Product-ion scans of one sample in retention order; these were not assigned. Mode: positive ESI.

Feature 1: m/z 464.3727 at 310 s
[74.098, 333]
[343.003, 20]
[343.025, 10]
[404.353, 22]
[413.712, 22]
[417.319, 11]
[419.308, 33]
[431.108, 22]
[447.119, 34]
[447.315, 11]
[447.340, 23]
[447.350, 63]
[464.377, 999]

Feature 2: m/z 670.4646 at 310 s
[119.084, 149]
[129.050, 15]
[135.078, 40]
[217.159, 18]
[239.240, 164]
[367.283, 23]
[367.299, 17]
[373.343, 32]
[385.297, 291]
[501.359, 260]
[519.369, 495]
[635.455, 23]
[653.383, 92]
[653.439, 604]
[653.473, 474]
[670.466, 999]

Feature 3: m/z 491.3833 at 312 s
[59.063, 222]
[83.092, 10]
[100.114, 64]
[101.073, 16]
[101.109, 84]
[109.094, 8]
[357.297, 44]
[391.271, 14]
[459.390, 8]
[491.387, 999]

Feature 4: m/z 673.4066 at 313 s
[59.060, 47]
[59.069, 37]
[184.070, 999]
[415.052, 89]
[493.479, 194]
[655.479, 335]
[655.538, 298]
[656.502, 112]
[656.532, 37]
[673.407, 566]

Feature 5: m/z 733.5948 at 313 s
[184.073, 244]
[675.543, 999]
[733.594, 241]

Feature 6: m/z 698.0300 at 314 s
[146.981, 24]
[474.464, 21]
[514.459, 647]
[515.464, 166]
[638.451, 999]
[639.456, 366]
[698.024, 105]

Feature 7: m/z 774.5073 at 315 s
[184.072, 7]
[569.460, 8]
[591.434, 111]
[715.429, 117]
[774.507, 999]

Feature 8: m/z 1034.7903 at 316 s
[413.262, 83]
[414.273, 32]
[514.450, 57]
[638.453, 135]
[643.301, 122]
[644.299, 193]
[697.527, 999]
[698.528, 74]
[999.610, 28]
[1034.784, 739]

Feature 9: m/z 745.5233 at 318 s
[184.074, 22]
[219.174, 100]
[220.177, 53]
[633.337, 55]
[642.422, 25]
[689.397, 65]
[713.484, 999]
[745.516, 538]

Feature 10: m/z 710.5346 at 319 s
[514.457, 121]
[527.440, 30]
[527.476, 35]
[540.479, 138]
[569.450, 79]
[569.471, 55]
[638.449, 239]
[651.446, 51]
[651.469, 103]
[664.460, 276]
[665.460, 42]
[697.524, 999]
[698.521, 35]
[698.538, 26]

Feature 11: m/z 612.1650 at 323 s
[207.034, 78]
[221.083, 12]
[223.066, 166]
[225.044, 12]
[253.123, 12]
[267.001, 30]
[281.051, 520]
[297.083, 284]
[299.061, 61]
[307.109, 23]
[355.070, 493]
[356.073, 26]
[363.170, 45]
[371.107, 122]
[400.986, 16]
[457.018, 11]
[487.066, 29]
[539.287, 24]
[577.205, 14]
[595.142, 162]
[595.298, 25]
[595.357, 180]
[595.394, 25]
[612.165, 999]

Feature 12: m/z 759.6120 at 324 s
[184.073, 223]
[701.558, 999]

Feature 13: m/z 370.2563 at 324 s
[56.057, 7]
[85.099, 6]
[86.105, 14]
[88.115, 26]
[118.920, 41]
[121.100, 5]
[136.936, 23]
[162.948, 140]
[164.958, 13]
[165.095, 17]
[180.957, 35]
[184.073, 24]
[222.015, 34]
[244.162, 10]
[262.254, 98]
[263.236, 21]
[267.974, 11]
[317.339, 12]
[331.715, 6]
[335.331, 30]
[340.723, 18]
[353.277, 18]
[353.340, 100]
[361.252, 234]
[370.252, 999]

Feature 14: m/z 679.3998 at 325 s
[59.062, 153]
[184.072, 999]
[185.074, 167]
[621.343, 148]
[677.359, 25]

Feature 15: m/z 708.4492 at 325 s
[88.113, 107]
[317.103, 11]
[430.242, 13]
[518.498, 7]
[524.502, 15]
[525.490, 17]
[525.512, 26]
[621.310, 9]
[621.349, 62]
[648.490, 14]
[649.490, 138]
[650.452, 6]
[691.360, 8]
[691.454, 8]
[706.173, 8]
[708.440, 999]

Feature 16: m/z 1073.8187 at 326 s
[540.476, 56]
[664.463, 145]
[723.538, 999]
[724.545, 53]
[1070.389, 24]
[1073.809, 610]

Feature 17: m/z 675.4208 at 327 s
[184.073, 395]
[657.536, 15]
[675.423, 999]

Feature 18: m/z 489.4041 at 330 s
[59.063, 103]
[98.978, 6]
[99.092, 20]
[160.995, 5]
[204.977, 9]
[297.033, 14]
[301.144, 10]
[317.084, 11]
[317.112, 67]
[327.249, 25]
[414.308, 12]
[428.355, 9]
[429.379, 12]
[472.374, 9]
[489.404, 999]

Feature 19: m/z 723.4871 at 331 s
[540.474, 606]
[664.467, 999]
[721.232, 27]

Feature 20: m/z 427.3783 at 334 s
[57.070, 23]
[69.069, 25]
[74.096, 26]
[97.107, 22]
[105.022, 31]
[121.099, 58]
[121.108, 49]
[139.113, 296]
[165.085, 39]
[185.116, 999]
[203.122, 70]
[269.212, 49]
[297.243, 198]
[315.238, 60]
[315.255, 103]
[324.318, 27]
[375.242, 87]
[410.417, 31]
[427.373, 982]

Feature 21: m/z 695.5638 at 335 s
[482.498, 8]
[512.499, 69]
[512.529, 6]
[580.534, 135]
[636.489, 206]
[678.482, 5]
[695.559, 999]

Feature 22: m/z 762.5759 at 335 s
[184.072, 161]
[621.494, 84]
[704.522, 974]
[723.550, 25]
[745.547, 31]
[762.572, 999]

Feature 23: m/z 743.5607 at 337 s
[184.073, 38]
[185.076, 6]
[560.495, 100]
[684.490, 138]
[743.559, 999]

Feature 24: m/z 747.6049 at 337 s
[184.073, 315]
[689.557, 866]
[729.581, 33]
[747.601, 999]

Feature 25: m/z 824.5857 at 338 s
[184.071, 142]
[764.492, 20]
[766.533, 593]
[806.489, 18]
[824.577, 999]

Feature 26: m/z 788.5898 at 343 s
[184.073, 122]
[730.539, 999]
[788.592, 281]

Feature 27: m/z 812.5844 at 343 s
[184.073, 121]
[752.521, 51]
[754.536, 999]
[812.591, 474]

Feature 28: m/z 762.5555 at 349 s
[184.073, 106]
[573.490, 8]
[579.497, 6]
[621.486, 276]
[703.490, 7]
[703.571, 8]
[704.575, 123]
[762.547, 999]

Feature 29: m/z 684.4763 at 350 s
[119.086, 187]
[399.304, 36]
[533.377, 38]
[643.291, 112]
[649.458, 26]
[667.456, 999]

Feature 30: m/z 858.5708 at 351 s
[59.061, 34]
[178.122, 35]
[184.073, 392]
[185.075, 38]
[262.051, 83]
[544.338, 777]
[726.543, 45]
[756.553, 201]
[757.560, 602]
[758.562, 146]
[766.580, 326]
[776.512, 108]
[776.554, 32]
[798.506, 40]
[800.580, 999]
[830.553, 57]

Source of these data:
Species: Homo sapiens
Treatment: subcutaneous leptin
Clinical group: fatty liver disease (NAFLD)
Method: positive mode QTOF
Material: serum
Time: 1 month
Study: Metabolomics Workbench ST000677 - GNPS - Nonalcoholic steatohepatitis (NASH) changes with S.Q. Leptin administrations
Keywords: Metabolomics Workbench, ST000677, MS analysis
MassIVE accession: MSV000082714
